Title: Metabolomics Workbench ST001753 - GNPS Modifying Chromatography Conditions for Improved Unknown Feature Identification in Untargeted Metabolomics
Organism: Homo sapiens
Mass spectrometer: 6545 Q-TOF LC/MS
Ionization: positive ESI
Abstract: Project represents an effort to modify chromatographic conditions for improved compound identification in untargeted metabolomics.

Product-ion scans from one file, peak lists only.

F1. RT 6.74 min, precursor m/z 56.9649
42.035: 4, 56.966: 100

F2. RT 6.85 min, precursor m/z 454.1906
84.082: 4, 110.072: 17, 235.078: 13, 242.099: 100, 243.102: 7, 253.093: 3,
303.135: 5

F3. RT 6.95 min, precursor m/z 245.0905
40.962: 62, 53.939: 15, 72.051: 20, 82.067: 26, 84.034: 50, 87.052: 26,
88.038: 47, 103.053: 75, 110.883: 15, 112.111: 63, 113.109: 15, 129.104: 32,
145.064: 70, 147.023: 73, 156.101: 100, 156.156: 4, 172.072: 10, 173.105: 88,
181.098: 76, 182.055: 42, 182.104: 71, 182.158: 4, 184.084: 38, 185.997: 42,
186.028: 7, 186.100: 67, 197.033: 23, 199.086: 49, 243.083: 10

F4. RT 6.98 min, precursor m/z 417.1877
146.060: 4, 159.093: 3, 185.103: 17, 188.070: 100, 205.096: 23, 213.098: 9

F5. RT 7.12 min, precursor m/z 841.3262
405.149: 4, 433.146: 21, 637.233: 100, 638.233: 21

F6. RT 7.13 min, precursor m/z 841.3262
433.146: 20, 434.150: 6, 462.067: 3, 603.177: 4, 620.206: 8, 637.232: 100,
638.231: 26

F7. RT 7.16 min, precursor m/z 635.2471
188.072: 5, 205.096: 7, 227.066: 6, 370.136: 3, 414.129: 12, 415.132: 4,
431.155: 100, 432.156: 25, 520.078: 5, 618.196: 4

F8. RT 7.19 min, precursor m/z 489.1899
188.072: 6, 243.043: 100, 301.085: 31, 373.105: 10

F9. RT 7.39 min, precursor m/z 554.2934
70.065: 10, 110.070: 8, 129.101: 35, 146.060: 3, 162.984: 7, 188.067: 7,
195.112: 2, 205.095: 4, 209.089: 12, 210.093: 5, 223.120: 4, 226.115: 8,
249.057: 4, 265.017: 5, 274.136: 2, 293.159: 2, 311.173: 18, 312.173: 3,
318.094: 2, 332.001: 8, 350.057: 4, 350.125: 6, 351.016: 3, 363.139: 2,
398.138: 9, 412.218: 4, 422.203: 28, 440.212: 74, 441.212: 18, 450.136: 3,
519.163: 3, 537.163: 5, 537.258: 7, 554.292: 100

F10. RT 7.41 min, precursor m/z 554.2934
113.107: 5, 115.088: 3, 129.103: 12, 195.115: 5, 205.095: 21, 209.092: 10,
223.105: 10, 235.020: 3, 249.058: 7, 304.918: 5, 311.169: 22, 312.176: 5,
324.194: 3, 349.067: 6, 373.105: 3, 376.130: 5, 379.020: 4, 395.947: 5,
398.142: 13, 399.030: 5, 412.210: 13, 422.205: 18, 425.103: 3, 440.215: 62,
441.220: 4, 452.181: 10, 452.664: 3, 468.455: 3, 494.215: 8, 519.211: 6,
520.182: 9, 536.239: 11, 536.282: 5, 537.208: 7, 537.269: 17, 554.290: 100

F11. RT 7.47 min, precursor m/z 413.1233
84.043: 7, 88.039: 17, 97.028: 46, 116.051: 6, 136.062: 100, 146.061: 18,
162.017: 4, 188.070: 34, 195.071: 3, 200.033: 25, 205.095: 5, 218.046: 8,
219.032: 6, 219.051: 4, 224.028: 3, 226.152: 4, 235.995: 5, 242.043: 6,
243.043: 8, 254.118: 11, 260.025: 4, 260.126: 12, 267.948: 6, 269.109: 5,
277.137: 9, 282.081: 8, 282.999: 5, 291.099: 10, 292.989: 8, 295.150: 9,
302.164: 6, 310.124: 6, 323.939: 11, 329.174: 6, 367.066: 8, 395.089: 4

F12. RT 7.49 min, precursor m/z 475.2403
57.070: 13, 60.054: 5, 83.057: 5, 110.069: 4, 132.079: 9, 159.090: 18,
166.092: 3, 169.072: 4, 175.119: 6, 188.066: 9, 189.075: 4, 205.100: 3,
206.093: 7, 212.102: 4, 227.074: 5, 231.171: 4, 245.085: 12, 249.058: 17,
258.140: 4, 261.187: 5, 319.155: 4, 327.132: 3, 344.061: 6, 357.990: 6,
359.168: 10, 372.075: 7, 373.049: 8, 386.000: 7, 391.133: 8, 408.125: 6,
414.247: 8, 415.211: 4, 443.156: 5, 446.758: 6, 457.225: 4, 475.240: 100

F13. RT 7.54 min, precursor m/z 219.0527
56.965: 100, 70.982: 4, 81.960: 36, 85.027: 4, 96.996: 32, 99.010: 4,
104.047: 5, 112.989: 17, 115.006: 26, 116.017: 4, 121.992: 15, 124.076: 6,
129.015: 4, 132.967: 7, 135.113: 3, 145.064: 6, 146.002: 6, 146.060: 4,
148.019: 10, 149.001: 11, 163.954: 4, 167.049: 4, 171.032: 11, 173.051: 5,
173.080: 4, 176.013: 7, 201.111: 4

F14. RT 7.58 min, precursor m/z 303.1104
56.966: 55, 70.065: 3, 86.098: 10, 93.069: 3, 96.996: 29, 110.073: 4,
112.991: 29, 115.006: 100, 119.988: 3, 128.084: 4, 129.022: 3, 132.101: 4,
143.118: 3, 145.061: 5, 157.013: 3, 169.015: 3, 171.032: 47, 173.049: 44,
199.126: 4, 257.146: 4, 273.123: 3

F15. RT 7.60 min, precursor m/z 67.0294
40.017: 8, 40.028: 21, 40.284: 2, 41.027: 18, 41.040: 33, 51.022: 11,
65.039: 25, 67.030: 100

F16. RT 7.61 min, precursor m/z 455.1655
110.073: 5, 157.084: 19, 195.029: 6, 233.082: 11, 275.133: 100, 321.059: 25,
325.092: 40, 410.057: 8, 411.062: 3, 455.163: 7

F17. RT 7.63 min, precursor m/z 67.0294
40.019: 16, 41.027: 32, 41.039: 100, 51.986: 15, 65.039: 16, 67.029: 69

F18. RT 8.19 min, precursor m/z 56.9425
41.026: 12, 42.035: 49, 56.943: 100

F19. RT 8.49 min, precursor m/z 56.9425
41.026: 8, 41.038: 8, 42.035: 46, 56.943: 100

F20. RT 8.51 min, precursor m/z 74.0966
42.034: 22, 49.987: 12, 55.935: 52, 56.049: 100, 57.033: 69, 57.284: 5,
59.036: 19

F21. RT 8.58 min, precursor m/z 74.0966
42.035: 5, 45.032: 55, 46.362: 11, 49.987: 49, 56.047: 11, 56.935: 100,
57.045: 11, 57.933: 16, 74.096: 67

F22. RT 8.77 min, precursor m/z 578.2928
180.087: 100, 267.169: 83, 268.177: 5, 312.129: 36, 313.133: 4

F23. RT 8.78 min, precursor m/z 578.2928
148.079: 5, 180.087: 100, 181.090: 8, 267.169: 65, 268.174: 5, 312.128: 22,
313.133: 4, 566.999: 3

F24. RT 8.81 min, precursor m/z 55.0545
53.940: 100, 54.938: 64, 54.959: 4, 55.002: 25, 55.030: 65, 55.128: 5

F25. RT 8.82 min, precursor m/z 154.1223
41.040: 4, 55.019: 100, 55.055: 6, 67.055: 31, 69.071: 4, 80.049: 6,
81.071: 7, 91.055: 16, 93.070: 16, 95.086: 18, 109.102: 13, 112.112: 3,
119.087: 12, 126.127: 4, 136.112: 13, 137.096: 21, 154.123: 18

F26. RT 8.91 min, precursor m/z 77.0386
50.015: 11, 51.024: 100, 55.982: 12, 56.966: 15, 74.015: 5, 77.040: 8

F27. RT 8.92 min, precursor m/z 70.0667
40.027: 7, 41.039: 36, 42.035: 9, 42.043: 25, 43.055: 20, 54.035: 3,
68.050: 7, 70.066: 100

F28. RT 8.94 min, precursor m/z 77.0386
50.015: 36, 51.024: 100, 55.056: 12, 55.980: 10, 56.966: 4, 77.039: 10

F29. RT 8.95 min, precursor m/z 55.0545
51.024: 17, 53.039: 100, 55.055: 85

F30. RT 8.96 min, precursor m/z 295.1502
96.079: 3, 138.076: 10, 182.066: 100, 249.144: 26, 295.150: 5

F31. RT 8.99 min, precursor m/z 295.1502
85.029: 9, 138.077: 12, 182.065: 100, 183.066: 4, 249.142: 23, 295.148: 3

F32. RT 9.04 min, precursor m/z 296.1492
60.081: 25, 85.029: 100, 104.108: 5, 107.050: 8, 110.072: 4, 182.065: 9,
183.068: 31, 184.062: 4, 209.011: 3, 237.073: 8, 250.986: 5, 296.147: 14

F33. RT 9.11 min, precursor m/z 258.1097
60.081: 11, 84.960: 4, 86.097: 20, 104.107: 100, 125.000: 24, 168.009: 6,
184.072: 7, 198.042: 9

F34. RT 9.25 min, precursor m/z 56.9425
41.038: 4, 42.035: 22, 56.942: 100

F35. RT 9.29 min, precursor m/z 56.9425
40.026: 2, 41.026: 21, 42.034: 44, 56.943: 100

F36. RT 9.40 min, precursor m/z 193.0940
43.019: 39, 83.118: 21, 92.942: 64, 93.034: 62, 96.043: 80, 107.072: 49,
127.876: 10, 132.005: 82, 132.039: 3, 134.039: 24, 136.931: 35, 137.039: 24,
148.111: 100, 149.073: 18, 150.064: 32, 193.096: 38

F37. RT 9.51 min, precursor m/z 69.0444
41.004: 5, 41.039: 99, 42.035: 100, 53.012: 4, 66.020: 7, 69.045: 54

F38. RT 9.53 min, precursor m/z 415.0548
70.065: 3, 78.041: 3, 94.040: 2, 118.065: 55, 119.069: 28, 136.074: 2,
148.036: 3, 158.090: 3, 163.061: 14, 163.998: 5, 177.979: 3, 179.030: 2,
181.072: 3, 184.155: 3, 187.066: 2, 191.993: 5, 205.977: 3, 207.985: 3,
234.003: 2, 236.145: 2, 236.985: 2, 252.996: 2, 253.091: 2, 270.045: 4,
278.919: 3, 292.998: 2, 314.034: 3, 315.037: 5, 326.066: 3, 327.066: 2,
328.209: 3, 358.033: 15, 369.039: 4, 371.063: 55, 372.068: 10, 415.054: 100

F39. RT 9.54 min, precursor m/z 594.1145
118.065: 25, 325.058: 5, 370.058: 100, 371.062: 18, 414.048: 71, 415.053: 18

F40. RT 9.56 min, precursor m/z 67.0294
40.018: 21, 40.047: 3, 41.037: 34, 50.990: 29, 65.037: 11, 65.480: 2,
67.029: 100
